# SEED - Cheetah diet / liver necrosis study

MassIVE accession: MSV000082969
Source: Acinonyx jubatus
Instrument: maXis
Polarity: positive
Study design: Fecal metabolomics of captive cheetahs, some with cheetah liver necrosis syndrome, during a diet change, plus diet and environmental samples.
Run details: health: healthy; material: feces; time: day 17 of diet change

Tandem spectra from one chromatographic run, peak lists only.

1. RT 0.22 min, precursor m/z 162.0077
84.081 (8), 84.958 (51), 85.029 (52), 102.092 (100), 102.971 (11), 103.040 (67)

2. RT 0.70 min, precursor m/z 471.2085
132.067 (13), 195.076 (69), 196.080 (8), 197.083 (4), 223.039 (6), 223.073 (100), 224.076 (11), 294.143 (7), 312.159 (4), 322.139 (7)

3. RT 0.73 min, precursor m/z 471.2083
110.072 (4), 120.045 (8), 132.065 (12), 167.053 (6), 188.917 (5), 195.076 (49), 196.087 (6), 223.071 (100), 224.074 (21), 232.144 (10), 294.144 (7), 322.139 (12)

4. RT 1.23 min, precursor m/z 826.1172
188.072 (21), 189.075 (7), 205.096 (13), 249.060 (3), 622.029 (100), 623.036 (17), 624.038 (4)

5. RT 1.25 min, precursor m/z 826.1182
188.070 (46), 205.097 (24), 622.028 (100), 623.029 (8), 624.036 (5)

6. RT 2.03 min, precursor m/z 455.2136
72.082 (6), 116.071 (16), 122.062 (4), 161.074 (7), 195.076 (61), 196.080 (5), 223.071 (100), 224.075 (9), 232.142 (9), 294.145 (8), 323.143 (5)

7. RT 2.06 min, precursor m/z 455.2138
116.069 (15), 117.074 (3), 122.062 (5), 133.076 (2), 157.098 (3), 161.072 (3), 166.052 (6), 195.076 (64), 196.079 (10), 223.071 (100), 224.075 (9), 225.073 (2), 232.138 (3), 294.146 (7), 295.146 (3), 322.137 (5), 323.144 (3)

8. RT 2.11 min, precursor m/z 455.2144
116.071 (14), 161.070 (3), 167.082 (2), 195.077 (73), 196.079 (12), 213.085 (3), 223.072 (100), 224.075 (12), 232.146 (4), 294.145 (12), 295.149 (2), 322.138 (10)

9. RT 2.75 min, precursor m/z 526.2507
72.083 (5), 86.061 (5), 86.097 (9), 116.072 (11), 173.089 (6), 177.055 (4), 187.108 (5), 189.087 (5), 217.089 (5), 237.089 (21), 238.119 (6), 248.102 (6), 266.114 (61), 267.114 (18), 276.100 (6), 284.127 (8), 294.108 (100), 295.109 (10), 365.183 (40), 366.185 (16), 393.176 (10)

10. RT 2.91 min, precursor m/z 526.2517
72.083 (6), 115.086 (7), 116.070 (16), 129.101 (12), 173.093 (16), 199.107 (8), 217.116 (8), 237.089 (17), 266.113 (43), 267.116 (6), 276.097 (6), 284.124 (8), 294.108 (100), 295.114 (11), 296.116 (7), 310.109 (6), 314.175 (10), 347.176 (14), 365.183 (45), 373.192 (6), 393.177 (16), 508.233 (10)

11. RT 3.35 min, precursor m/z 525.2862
70.067 (7), 82.067 (6), 86.096 (10), 116.071 (9), 138.054 (5), 173.094 (6), 230.111 (7), 525.287 (100)

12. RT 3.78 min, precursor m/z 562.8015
70.066 (11), 127.050 (4), 151.041 (3), 169.135 (5), 172.072 (6), 183.150 (7), 186.121 (4), 197.132 (3), 201.124 (3), 211.145 (2), 214.117 (8), 215.139 (100), 216.141 (11), 217.084 (5), 224.068 (4), 241.095 (4), 259.103 (4), 316.153 (3), 325.119 (3), 353.116 (3), 370.141 (5), 442.201 (2)

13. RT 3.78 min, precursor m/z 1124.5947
173.091 (8), 215.140 (83), 216.144 (12), 425.277 (46), 426.278 (13), 430.200 (7), 524.342 (10), 584.228 (11), 601.257 (11), 655.301 (10), 666.267 (11), 672.339 (11), 682.318 (10), 683.301 (51), 684.306 (23), 685.302 (8), 700.330 (100), 701.328 (37), 893.434 (9), 910.466 (32), 911.465 (17), 1124.593 (86)

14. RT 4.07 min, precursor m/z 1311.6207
97.027 (5), 127.038 (8), 141.019 (9), 145.049 (42), 163.058 (11), 201.166 (5), 205.071 (100), 219.176 (5), 337.111 (19), 339.085 (6), 421.350 (33), 422.349 (12), 423.352 (6), 439.357 (46), 440.360 (15), 457.367 (36), 458.381 (11), 589.405 (5), 597.391 (13), 615.396 (6), 616.389 (7), 651.418 (6)

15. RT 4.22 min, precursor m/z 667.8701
70.066 (7), 169.135 (5), 173.093 (4), 197.128 (4), 211.146 (13), 214.119 (5), 217.083 (8), 229.155 (100), 230.157 (16), 259.104 (4), 310.209 (3), 311.174 (4), 316.153 (5), 343.161 (3), 370.137 (4), 407.207 (4), 407.259 (9), 425.277 (5), 601.248 (4), 622.033 (48), 623.030 (6)

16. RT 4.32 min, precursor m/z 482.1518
136.922 (10), 154.931 (7), 158.906 (6), 172.943 (10), 269.193 (6), 287.201 (9), 325.152 (15), 343.161 (15), 359.131 (19), 361.169 (30), 377.143 (11), 379.174 (14), 380.182 (6), 423.115 (46), 424.121 (11), 425.115 (6), 441.125 (100), 442.131 (16), 443.130 (12), 459.136 (58), 460.138 (13), 461.137 (7)

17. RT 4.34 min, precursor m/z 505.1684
120.079 (2), 136.922 (6), 154.933 (3), 325.147 (10), 326.146 (3), 343.157 (9), 361.170 (16), 362.172 (4), 379.180 (9), 423.115 (63), 424.120 (14), 425.120 (4), 441.126 (100), 442.126 (22), 443.125 (8), 445.116 (2), 459.135 (75), 460.136 (17), 461.139 (7), 477.148 (5)

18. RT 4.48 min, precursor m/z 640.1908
166.088 (3), 271.062 (5), 301.151 (6), 363.042 (4), 464.283 (5), 502.230 (6), 505.287 (4), 515.515 (3), 520.251 (12), 521.235 (3), 522.246 (6), 524.229 (5), 526.257 (46), 527.259 (8), 528.248 (4), 538.258 (7), 539.245 (8), 540.253 (4), 544.265 (6), 545.272 (4), 579.059 (3), 640.189 (100)

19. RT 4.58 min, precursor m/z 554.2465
148.004 (2), 337.256 (1), 395.254 (1), 413.269 (1), 484.266 (1), 500.218 (2), 502.214 (1), 502.257 (1), 518.220 (2), 519.232 (1), 520.272 (1), 521.268 (1), 536.239 (11), 537.239 (4), 538.242 (1), 538.283 (1), 554.246 (100)

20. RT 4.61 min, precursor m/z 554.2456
147.117 (2), 215.185 (4), 392.205 (2), 484.258 (2), 502.262 (2), 518.230 (3), 519.224 (2), 536.238 (13), 537.233 (4), 552.238 (3), 554.246 (100)

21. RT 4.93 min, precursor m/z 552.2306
107.087 (6), 147.117 (6), 295.020 (5), 395.223 (80), 396.231 (27), 411.217 (18), 413.239 (84), 414.238 (21), 429.229 (8), 431.246 (43), 432.254 (11), 491.180 (6), 493.193 (100), 494.196 (21), 495.212 (6), 509.182 (11), 511.203 (51), 512.211 (19), 513.196 (6), 527.194 (8), 528.237 (10), 529.229 (8)

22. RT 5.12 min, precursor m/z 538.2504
325.109 (6), 357.277 (6), 502.229 (8), 520.253 (20), 521.240 (6), 538.251 (100)

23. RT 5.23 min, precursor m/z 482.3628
322.931 (1), 464.345 (1), 480.345 (12), 482.362 (100)

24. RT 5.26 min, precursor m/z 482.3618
221.006 (5), 463.238 (10), 480.348 (18), 482.364 (100)

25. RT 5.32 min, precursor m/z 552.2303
107.087 (6), 161.134 (6), 175.107 (7), 357.276 (9), 395.228 (63), 396.231 (18), 413.237 (99), 414.239 (25), 431.248 (31), 432.256 (8), 449.256 (9), 493.195 (86), 494.195 (23), 495.194 (9), 511.204 (100), 512.208 (34), 513.208 (19), 529.216 (93), 530.217 (34), 531.219 (10), 547.222 (22), 548.219 (5)

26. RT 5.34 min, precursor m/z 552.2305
136.921 (3), 319.155 (3), 357.280 (12), 358.280 (4), 395.227 (58), 396.230 (19), 413.237 (76), 414.242 (23), 415.242 (4), 431.251 (23), 432.253 (9), 449.255 (9), 493.193 (74), 494.197 (24), 511.204 (100), 512.206 (27), 513.209 (10), 529.214 (90), 530.220 (21), 531.212 (11), 547.222 (23), 548.229 (9)

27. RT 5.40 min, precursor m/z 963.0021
507.134 (100), 508.142 (23), 583.201 (18), 890.468 (24)

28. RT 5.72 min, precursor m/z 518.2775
395.227 (15), 411.222 (12), 412.222 (5), 413.239 (46), 414.242 (8), 429.232 (72), 430.239 (16), 431.246 (69), 432.250 (22), 447.243 (100), 448.248 (26), 449.256 (45), 450.258 (12), 451.255 (6), 464.242 (10), 465.253 (81), 466.254 (21), 467.266 (37), 468.267 (4), 469.234 (4), 477.246 (4), 495.259 (16)

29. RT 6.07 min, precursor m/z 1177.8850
339.269 (6), 357.279 (100), 358.283 (25), 359.286 (3), 375.290 (18), 376.293 (5), 393.300 (2), 767.581 (3), 785.593 (14), 786.596 (7)

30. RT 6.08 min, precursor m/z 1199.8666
413.267 (29), 414.270 (8), 415.282 (100), 416.286 (27), 417.289 (4), 433.293 (14), 434.297 (4), 807.574 (18), 808.578 (10), 809.583 (3)

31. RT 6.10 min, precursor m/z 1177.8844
339.269 (6), 355.264 (5), 357.280 (100), 358.283 (28), 359.286 (4), 373.274 (8), 374.277 (3), 375.289 (16), 376.293 (5), 783.577 (4), 784.581 (3), 785.592 (9), 786.595 (4)

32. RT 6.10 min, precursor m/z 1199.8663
413.267 (100), 414.270 (32), 415.282 (71), 416.286 (21), 417.289 (3), 433.294 (11), 434.298 (3), 805.557 (3), 807.574 (11), 808.580 (5)

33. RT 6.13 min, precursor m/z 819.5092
413.262 (8), 429.231 (52), 430.233 (15), 435.250 (11), 447.243 (100), 448.242 (16), 449.254 (5), 465.251 (23), 466.262 (6), 819.510 (82)

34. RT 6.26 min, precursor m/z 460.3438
101.060 (4), 105.071 (4), 107.083 (4), 109.066 (8), 121.103 (5), 122.099 (4), 161.133 (7), 163.149 (4), 165.092 (5), 303.227 (7), 304.234 (4), 337.114 (3), 424.318 (5), 425.307 (7), 442.331 (100), 443.334 (44), 444.340 (6), 458.330 (10), 460.342 (64)

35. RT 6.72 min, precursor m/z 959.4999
109.023 (4), 959.500 (100)

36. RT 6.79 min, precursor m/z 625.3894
331.952 (2), 393.971 (3), 413.981 (2), 455.990 (2), 475.997 (3), 477.989 (6), 540.007 (13), 541.007 (3), 558.016 (5), 622.029 (100), 623.032 (27), 625.393 (7)

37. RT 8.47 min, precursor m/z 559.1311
223.063 (7), 224.068 (5), 225.054 (7), 226.045 (2), 227.038 (2), 267.000 (2), 268.995 (3), 281.052 (2), 283.051 (2), 285.012 (2), 287.009 (2), 299.063 (4), 301.060 (6), 311.297 (2), 357.072 (10), 358.075 (2), 375.080 (2), 559.131 (100)

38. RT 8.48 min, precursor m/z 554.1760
199.133 (10), 207.029 (8), 223.063 (100), 224.066 (17), 225.045 (42), 226.044 (9), 266.999 (29), 281.052 (24), 285.012 (39), 286.010 (12), 299.061 (47), 300.061 (23), 301.060 (14), 311.292 (11), 355.070 (99), 356.072 (34), 357.064 (25), 371.100 (8), 373.090 (13), 550.627 (28), 551.634 (72), 552.642 (14)

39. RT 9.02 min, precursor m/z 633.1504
149.043 (2), 184.890 (2), 223.064 (4), 224.062 (3), 225.060 (4), 283.053 (2), 285.012 (5), 287.007 (2), 299.070 (2), 300.061 (2), 301.057 (5), 311.279 (2), 355.073 (5), 356.070 (5), 357.067 (8), 358.064 (3), 361.031 (2), 372.104 (2), 373.096 (2), 431.081 (3), 631.540 (2), 633.150 (100)

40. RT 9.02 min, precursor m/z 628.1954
73.047 (10), 149.046 (6), 223.064 (61), 224.063 (12), 225.045 (14), 266.997 (14), 267.998 (6), 281.050 (18), 285.009 (38), 287.008 (10), 299.062 (49), 300.062 (10), 341.017 (16), 355.071 (100), 356.072 (35), 357.069 (31), 359.030 (21), 360.032 (10), 361.025 (7), 371.100 (22), 372.101 (17), 429.093 (10)

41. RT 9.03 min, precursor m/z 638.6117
184.882 (3), 283.266 (36), 284.264 (12), 309.274 (3), 311.296 (20), 312.297 (6), 635.151 (100), 635.419 (3), 636.148 (60), 638.611 (14)

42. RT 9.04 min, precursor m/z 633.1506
149.048 (1), 223.065 (6), 224.065 (4), 225.059 (4), 281.057 (1), 283.050 (2), 283.264 (2), 285.010 (4), 286.008 (2), 287.008 (4), 299.057 (3), 301.057 (4), 343.018 (2), 355.069 (6), 356.070 (7), 357.068 (12), 358.070 (3), 360.032 (2), 361.023 (4), 372.100 (2), 373.099 (3), 633.150 (100)

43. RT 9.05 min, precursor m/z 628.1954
73.048 (7), 149.046 (7), 223.064 (52), 224.065 (9), 225.046 (19), 267.000 (16), 281.048 (14), 282.052 (6), 285.010 (40), 286.010 (9), 299.062 (34), 300.062 (15), 301.061 (8), 341.019 (11), 355.070 (100), 356.072 (37), 357.067 (24), 359.029 (23), 360.032 (8), 371.098 (18), 372.099 (8), 429.087 (12)

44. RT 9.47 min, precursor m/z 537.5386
256.281 (5), 281.296 (14), 282.279 (100), 283.285 (19), 299.303 (19), 311.299 (6), 363.790 (8)

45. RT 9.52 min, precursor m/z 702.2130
149.045 (11), 223.063 (50), 224.063 (12), 225.043 (16), 266.997 (14), 281.051 (22), 285.009 (28), 286.010 (12), 297.085 (11), 299.062 (36), 301.060 (12), 341.017 (26), 355.071 (100), 356.070 (51), 357.069 (30), 359.029 (54), 360.031 (17), 371.102 (29), 373.090 (12), 429.090 (38), 430.090 (11), 431.089 (10)

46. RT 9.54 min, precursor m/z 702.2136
149.045 (10), 167.056 (8), 223.063 (45), 224.064 (14), 225.043 (16), 281.051 (24), 285.010 (25), 297.080 (13), 299.062 (36), 300.065 (10), 341.020 (27), 355.070 (100), 356.071 (36), 357.069 (21), 359.027 (41), 360.029 (12), 371.101 (23), 372.101 (13), 429.090 (28), 430.087 (11), 431.085 (11), 445.119 (10)

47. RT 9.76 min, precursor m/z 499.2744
162.913 (5), 284.817 (6), 497.379 (10), 499.274 (100)

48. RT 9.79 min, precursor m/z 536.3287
133.099 (4), 253.042 (42), 256.260 (4), 271.057 (5), 281.293 (23), 282.280 (100), 283.282 (16), 285.010 (4), 299.306 (22), 300.310 (6), 309.104 (48), 310.107 (9), 355.072 (5), 365.169 (65), 366.173 (14), 421.223 (4), 422.227 (5), 426.788 (4), 499.274 (31)

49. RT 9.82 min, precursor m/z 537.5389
80.949 (6), 184.890 (8), 231.066 (5), 253.047 (15), 254.045 (5), 281.299 (14), 282.280 (100), 283.285 (25), 299.306 (31), 300.308 (6), 309.105 (14), 365.172 (29), 366.168 (6), 381.804 (6), 399.813 (5), 421.226 (7), 426.800 (5), 499.274 (18), 537.538 (5)

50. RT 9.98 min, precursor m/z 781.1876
223.061 (3), 224.064 (3), 225.043 (3), 225.061 (3), 267.998 (2), 281.052 (3), 285.010 (3), 299.065 (4), 300.064 (3), 301.060 (4), 355.069 (11), 356.072 (12), 357.067 (12), 358.070 (5), 359.029 (3), 360.029 (3), 361.029 (4), 371.099 (3), 372.098 (4), 373.099 (5), 431.091 (3), 781.188 (100)

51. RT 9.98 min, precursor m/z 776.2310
73.048 (7), 223.064 (31), 224.065 (8), 225.043 (8), 267.000 (8), 281.051 (17), 285.010 (18), 297.081 (8), 299.061 (30), 300.061 (12), 341.017 (14), 355.070 (100), 356.072 (32), 357.068 (16), 359.028 (24), 360.027 (9), 371.101 (41), 372.104 (13), 429.090 (23), 430.089 (10), 431.084 (8), 445.121 (11)

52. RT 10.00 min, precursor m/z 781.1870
223.064 (7), 225.044 (4), 281.050 (4), 283.048 (3), 285.010 (5), 299.066 (8), 300.063 (5), 301.062 (5), 341.019 (3), 355.070 (16), 356.072 (9), 357.070 (15), 358.068 (6), 359.029 (6), 359.074 (3), 360.027 (3), 361.027 (5), 371.099 (3), 372.103 (4), 373.102 (3), 431.087 (3), 781.188 (100)

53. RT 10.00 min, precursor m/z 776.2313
73.047 (12), 167.056 (11), 223.063 (37), 225.047 (14), 266.999 (12), 281.051 (27), 285.011 (23), 297.081 (18), 299.063 (46), 300.062 (14), 341.020 (15), 355.070 (100), 356.070 (39), 357.070 (27), 359.030 (36), 360.029 (13), 371.102 (29), 372.103 (18), 373.094 (13), 429.092 (39), 430.089 (15), 445.120 (14)

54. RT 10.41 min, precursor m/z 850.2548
149.044 (6), 223.063 (19), 266.997 (7), 281.052 (18), 285.012 (10), 297.081 (8), 299.064 (41), 300.065 (9), 341.021 (15), 342.018 (7), 355.071 (100), 356.071 (28), 357.070 (22), 359.029 (25), 360.031 (10), 361.033 (8), 371.101 (38), 372.101 (16), 373.095 (12), 429.088 (28), 430.086 (10), 445.117 (10)

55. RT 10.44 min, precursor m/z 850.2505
223.063 (22), 225.044 (8), 267.000 (7), 281.052 (14), 285.011 (15), 297.083 (10), 299.063 (30), 300.064 (6), 341.019 (15), 355.070 (100), 356.071 (38), 357.068 (19), 359.029 (32), 360.031 (9), 371.102 (41), 372.101 (16), 373.098 (9), 415.038 (6), 429.087 (23), 430.090 (13), 431.088 (6), 445.119 (14)

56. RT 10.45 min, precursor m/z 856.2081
223.063 (8), 224.063 (6), 266.996 (5), 285.012 (8), 299.063 (8), 300.066 (7), 301.059 (12), 341.015 (6), 343.015 (9), 355.069 (25), 356.071 (23), 357.069 (32), 358.066 (9), 359.029 (8), 360.031 (7), 361.022 (11), 371.099 (6), 372.104 (7), 373.100 (7), 430.089 (6), 431.087 (7), 856.209 (100)

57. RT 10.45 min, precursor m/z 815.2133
73.048 (15), 147.065 (12), 149.044 (21), 167.056 (12), 221.084 (25), 222.087 (12), 225.045 (25), 239.094 (32), 240.098 (10), 266.998 (11), 281.051 (32), 285.010 (26), 299.061 (72), 300.063 (17), 341.017 (14), 344.975 (10), 355.070 (100), 356.073 (46), 357.069 (22), 359.032 (18), 415.038 (24), 416.040 (10)

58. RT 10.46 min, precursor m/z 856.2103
223.063 (14), 224.066 (7), 266.995 (9), 281.056 (8), 285.009 (9), 287.010 (10), 299.060 (13), 355.071 (34), 356.072 (31), 357.069 (39), 358.070 (12), 359.022 (13), 359.065 (10), 360.028 (14), 361.031 (7), 371.101 (12), 372.100 (8), 429.088 (11), 430.087 (8), 431.093 (16), 432.090 (10), 856.205 (100)

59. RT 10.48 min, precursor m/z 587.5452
190.900 (5), 558.014 (6), 587.549 (100)

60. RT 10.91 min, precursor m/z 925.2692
149.046 (8), 167.053 (6), 223.065 (20), 281.052 (11), 285.009 (11), 297.083 (9), 299.063 (24), 341.019 (11), 355.070 (100), 356.071 (28), 357.069 (21), 359.029 (28), 361.023 (6), 371.101 (64), 372.101 (18), 373.096 (10), 429.090 (41), 430.091 (16), 431.089 (8), 445.121 (20), 446.122 (7), 922.006 (8)

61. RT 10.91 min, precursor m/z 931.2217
190.906 (6), 299.074 (7), 301.057 (8), 342.030 (6), 343.014 (12), 355.075 (25), 356.071 (38), 357.068 (38), 358.062 (15), 359.065 (12), 360.020 (6), 361.022 (8), 371.104 (19), 372.101 (12), 373.103 (9), 374.094 (7), 429.088 (6), 430.093 (7), 431.084 (12), 447.119 (13), 929.226 (100), 931.224 (91)

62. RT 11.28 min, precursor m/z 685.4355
685.435 (100)

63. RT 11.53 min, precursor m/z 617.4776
184.891 (3), 206.970 (2), 289.939 (2), 477.989 (8), 540.008 (13), 558.019 (6), 559.515 (100), 560.523 (38), 561.535 (4), 615.448 (3), 615.580 (13)
